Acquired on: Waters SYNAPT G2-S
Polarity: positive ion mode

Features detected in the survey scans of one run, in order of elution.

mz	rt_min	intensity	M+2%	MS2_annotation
247.094	2.61	6.5e3	-
377.084	2.61	6.1e3	-
107.049	2.61	5.8e3	-
249.110	2.61	4.9e3	-
260.186	2.61	4.7e3	-
251.125	2.61	4.7e3	-
355.100	2.61	4.5e3	-
107.086	2.61	3.8e3	-
205.049	2.61	3.1e3	-
167.107	2.61	2.9e3	-
373.147	2.61	2.5e3	-
253.141	2.61	2.5e3	-
374.084	2.67	1.9e5	2
288.085	2.67	5.3e4	-
130.066	2.67	4.5e4	-
356.074	2.67	2.7e4	-
334.092	2.67	2.6e4	-
170.060	2.67	1.5e4	-
351.095	2.67	1.2e4	-
330.227	2.67	9.1e3	-
316.082	2.67	8.0e3	-
306.097	2.67	7.8e3	-
242.081	2.67	7.6e3	-
387.126	2.67	6.6e3	-
390.055	2.67	5.5e3	-
396.066	2.67	4.0e3	-
200.070	2.67	3.5e3	-
303.085	2.67	3.3e3	-
172.076	2.67	2.6e3	-
237.073	2.75	5.2e4	-
451.193	2.75	2.7e4	-
199.021	2.75	1.9e4	-
267.121	2.75	1.3e4	-
176.071	2.75	8.8e3	-
177.127	2.75	8.3e3	-
411.200	2.75	5.5e3	-
316.152	2.75	4.4e3	-
409.110	2.75	4.4e3	-
294.170	2.75	3.0e3	-
151.076	2.81	6.6e3	-
193.086	2.81	6.2e3	-
429.211	2.81	5.2e3	-
109.065	2.81	4.7e3	-
395.132	2.81	3.0e3	-
344.206	2.89	2.3e4	-
397.110	2.89	1.8e4	-
191.070	2.89	1.5e4	-
296.150	2.89	1.4e4	-
137.060	2.89	1.2e4	-
221.079	2.89	9.4e3	-
167.071	2.89	8.1e3	-
163.075	2.89	5.2e3	-
265.105	2.89	4.6e3	-
249.074	2.89	4.3e3	-
315.124	2.89	2.7e3	-
279.131	2.95	9.0e4	-
305.110	2.95	3.7e4	-
399.125	2.95	1.6e4	-
407.094	2.95	1.5e4	-
130.050	2.95	6.8e3	-
223.094	2.95	6.1e3	-
427.193	2.95	5.3e3	-
307.115	2.95	3.9e3	-
471.218	2.95	3.9e3	-
453.208	2.95	3.6e3	-
209.079	2.95	3.6e3	-
239.089	3.01	7.9e3	-
197.080	3.01	5.1e3	-
207.100	3.01	5.1e3	-
367.135	3.01	3.6e3	-
302.141	3.01	2.7e3	-
148.039	3.01	2.5e3	-
521.233	3.09	1.7e4	-
323.157	3.09	4.7e3	-
123.081	3.09	3.3e3	-
469.167	3.09	2.9e3	-
191.070	3.14	2.0e4	-	C11H11O3+
284.185	3.22	6.6e4	-
387.162	3.22	3.2e4	-
463.156	3.22	1.2e4	-
272.185	3.22	9.3e3	-
291.131	3.22	7.4e3	-
311.147	3.22	5.9e3	-
293.137	3.22	4.5e3	-
229.121	3.22	3.6e3	-
247.133	3.22	3.3e3	-
269.148	3.22	3.0e3	-
449.176	3.22	2.5e3	-
267.121	3.28	9.8e3	-
188.070	3.28	7.0e3	-
130.065	3.28	6.8e3	-
484.149	3.28	4.8e3	-
307.116	3.28	4.0e3	-
146.060	3.28	3.4e3	-
309.131	3.28	2.6e3	-
346.222	3.36	2.5e4	-
345.151	3.36	1.1e4	-
385.146	3.36	8.8e3	-
473.197	3.36	2.7e3	-
135.044	3.42	4.9e3	-
